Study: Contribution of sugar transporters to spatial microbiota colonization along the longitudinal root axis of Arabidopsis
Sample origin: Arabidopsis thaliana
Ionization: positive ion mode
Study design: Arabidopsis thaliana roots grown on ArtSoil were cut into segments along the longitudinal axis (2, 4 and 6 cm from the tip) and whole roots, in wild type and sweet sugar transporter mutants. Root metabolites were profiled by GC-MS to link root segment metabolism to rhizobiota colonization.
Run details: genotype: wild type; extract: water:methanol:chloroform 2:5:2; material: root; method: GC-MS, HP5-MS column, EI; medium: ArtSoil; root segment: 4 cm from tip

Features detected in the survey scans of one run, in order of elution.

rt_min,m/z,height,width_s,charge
16.14,323.008,3.5e3,1,-
16.14,225.049,3.5e3,2,-
16.14,299.064,3.4e3,1,-
16.14,433.084,2.8e3,1,-
16.14,413.054,2.7e3,1,1
16.20,252.116,3.4e3,3,-
16.23,117.039,5.5e3,2,-
16.24,217.096,2.8e3,3,-
16.24,327.270,2.5e3,2,-
16.26,221.084,4.5e3,3,1
16.28,231.093,2.8e3,1,-
16.29,169.068,2.2e4,2,1
16.29,243.122,1.6e4,2,1
16.29,271.118,1.5e4,2,1
16.29,129.071,1.1e4,3,-
16.29,191.091,8.3e3,2,1
16.29,129.037,8.0e3,2,-
16.29,103.057,8.0e3,3,-
16.29,189.074,5.2e3,2,1
16.29,133.016,4.5e3,3,-
16.29,229.108,4.1e3,3,-
16.29,133.047,3.7e3,2,-
16.29,216.013,3.3e3,2,-
16.29,245.111,2.9e3,2,-
16.29,130.068,2.8e3,4,-
16.29,143.055,2.7e3,3,-
16.29,117.037,7.1e3,3,-
16.29,331.157,5.3e3,2,-
16.29,204.100,5.1e3,3,-
16.29,147.174,3.6e3,31,-
16.29,127.025,3.0e3,52,-
16.31,205.107,1.1e4,3,-
16.31,157.068,8.1e3,3,1
16.31,89.042,3.1e3,4,-
16.31,262.128,2.6e3,2,-
16.31,327.308,1.1e4,2,1
16.36,292.130,2.8e3,2,1
16.36,290.125,8.7e3,2,1
16.36,305.141,3.2e3,2,-
16.37,202.069,5.1e3,2,-
16.37,316.142,1.5e4,2,1
16.37,217.094,1.3e4,2,1
16.37,301.119,4.7e3,2,1
16.42,204.098,4.4e3,3,-
16.43,221.083,6.2e3,2,-
16.44,361.167,2.8e3,2,1
16.48,217.102,4.9e3,8,-
16.50,72.043,3.1e3,2,-
16.51,319.156,9.7e3,4,1
16.51,157.068,2.7e3,4,-
16.52,205.105,3.6e3,4,-
16.56,221.084,2.0e4,2,1
16.56,295.101,1.1e4,2,1
16.56,207.032,9.7e3,3,-
16.56,281.051,8.6e3,2,-
16.56,369.121,7.4e3,2,1
16.56,341.016,3.0e3,3,-
16.57,316.139,2.5e3,2,-
16.57,78.025,4.6e3,13,-
16.57,355.073,2.8e3,3,1
16.59,217.094,2.6e3,2,-
16.59,534.968,2.6e3,1,1
16.61,217.098,2.5e3,4,-
16.65,221.084,8.4e3,2,1
16.71,217.099,2.8e3,2,-
16.73,136.121,2.5e3,2,-
16.74,145.031,1.4e4,2,-
16.74,409.130,1.4e4,2,1
16.74,262.229,1.2e4,1,1
16.74,80.060,1.0e4,2,-
16.74,94.077,8.4e3,1,-
16.74,135.115,7.6e3,1,-
16.74,109.100,7.3e3,2,-
16.74,178.170,6.3e3,1,1
16.74,149.088,5.0e3,1,-
16.74,131.079,4.5e3,2,-
16.74,61.011,4.3e3,3,-
16.74,108.091,4.2e3,2,-
16.74,110.106,3.6e3,2,-
16.74,220.217,3.2e3,1,-
16.74,123.115,3.1e3,2,-
16.74,136.086,3.0e3,2,-
16.74,119.084,2.8e3,5,-
16.74,65.039,2.7e3,2,-
16.74,217.093,2.6e3,3,-
16.74,164.142,2.5e3,2,-
16.74,129.037,2.1e4,4,-
16.74,95.085,1.8e4,2,-
16.74,93.069,1.0e4,1,-
16.74,82.077,9.3e3,2,-
16.74,121.100,8.7e3,1,-
16.74,69.069,7.0e3,3,-
16.74,96.092,6.9e3,2,-
16.74,68.061,6.8e3,2,-
16.74,150.106,6.7e3,1,1
16.74,107.085,6.2e3,2,-
16.74,131.040,6.1e3,2,-
16.74,381.136,5.3e3,1,-
16.74,149.128,4.6e3,2,-
16.74,83.084,4.4e3,3,-
16.74,135.077,4.2e3,1,-
16.74,122.107,3.8e3,2,-
16.74,97.099,3.5e3,3,-
16.74,130.044,3.0e3,1,-
16.74,97.064,3.0e3,3,-
16.74,133.098,2.7e3,2,-
16.74,143.054,2.7e3,3,-
16.74,136.118,3.0e3,2,-
16.76,98.072,3.7e3,3,-
16.76,84.057,3.6e3,3,-
16.76,96.057,3.7e3,3,-
16.77,117.037,2.2e4,3,1
16.77,339.270,1.6e4,2,1
16.77,199.114,3.4e3,3,-
16.79,314.287,3.6e3,2,1
16.79,93.070,1.1e4,2,-
16.79,91.054,7.9e3,2,-
16.79,107.085,5.8e3,2,-
16.79,108.092,4.3e3,2,-
16.79,335.239,4.2e3,1,-
16.79,105.069,3.8e3,2,-
16.79,131.081,3.5e3,2,-
16.79,131.041,5.0e3,4,-
16.84,217.100,7.1e3,2,-
16.84,333.137,2.2e4,2,1
16.84,364.178,3.7e3,2,1
16.84,394.182,2.9e3,2,-
16.84,189.076,2.6e3,2,-
16.86,372.192,1.0e4,2,1
16.86,207.118,5.5e3,2,-
16.86,191.088,4.7e3,2,-
16.87,668.956,3.1e3,2,1
16.87,221.084,7.4e3,2,1
16.93,185.099,1.1e4,2,1
16.93,77.024,9.1e3,19,-
16.93,67.054,7.7e3,2,-
16.93,111.080,4.3e3,1,-
16.93,109.100,3.4e3,1,-
16.93,227.145,2.4e3,2,-
16.93,356.309,2.1e4,2,1
16.93,131.051,1.9e4,2,-
16.93,359.297,1.7e4,2,1
16.93,132.059,1.5e4,2,-
16.93,201.129,1.4e4,2,1
16.93,69.069,1.1e4,2,-
16.93,76.027,1.0e4,3,-
16.93,313.256,8.9e3,2,1
16.93,143.052,8.4e3,2,-
16.93,81.070,8.1e3,2,-
16.93,133.065,7.9e3,1,-
16.93,257.192,7.5e3,2,1
16.93,95.085,6.9e3,2,-
16.93,98.072,6.1e3,2,-
16.93,61.011,6.1e3,2,-
16.93,297.223,5.9e3,2,1
16.93,83.085,5.5e3,2,-
16.93,171.083,5.3e3,2,-
16.93,72.039,4.8e3,2,-
16.93,243.175,4.3e3,2,-
16.93,297.291,4.2e3,2,1
16.93,241.162,4.1e3,2,1
16.93,159.083,4.0e3,2,-
16.93,187.114,4.0e3,2,-
16.93,97.099,3.9e3,2,-
16.93,271.207,3.9e3,2,1
16.93,299.238,3.8e3,2,-
16.93,93.069,3.3e3,1,-
16.93,69.030,3.2e3,2,-
16.93,97.065,3.2e3,2,-
16.93,85.048,2.6e3,2,-
16.93,84.056,2.5e3,2,-
16.93,199.115,2.5e3,2,-
16.94,71.085,2.7e3,2,-
16.95,78.026,4.7e3,9,-
16.97,133.014,6.2e3,2,-
16.97,271.116,5.3e3,2,-
16.97,345.142,5.2e3,2,1
16.97,133.044,5.0e3,2,-
16.97,318.145,4.8e3,2,-
16.97,270.109,4.8e3,2,-
16.97,156.061,3.0e3,2,-
16.97,244.119,3.0e3,1,-
16.97,432.197,2.9e3,2,-
16.97,257.094,2.4e3,2,-
16.97,587.190,1.8e4,2,1
16.97,343.152,1.7e4,2,-
16.97,422.114,1.4e4,2,1
16.97,243.119,1.1e4,2,-
16.97,398.115,8.7e3,2,1
16.97,191.091,8.3e3,2,1
16.97,369.112,8.1e3,2,-
16.97,344.149,7.3e3,2,-
16.97,217.100,6.7e3,4,1
16.97,239.055,5.5e3,2,-
16.97,243.064,5.5e3,3,-
16.97,242.114,5.4e3,2,-
16.97,373.089,5.2e3,2,1
16.97,497.141,5.1e3,2,1
16.97,204.099,4.3e3,3,-
16.97,81.034,4.1e3,2,-
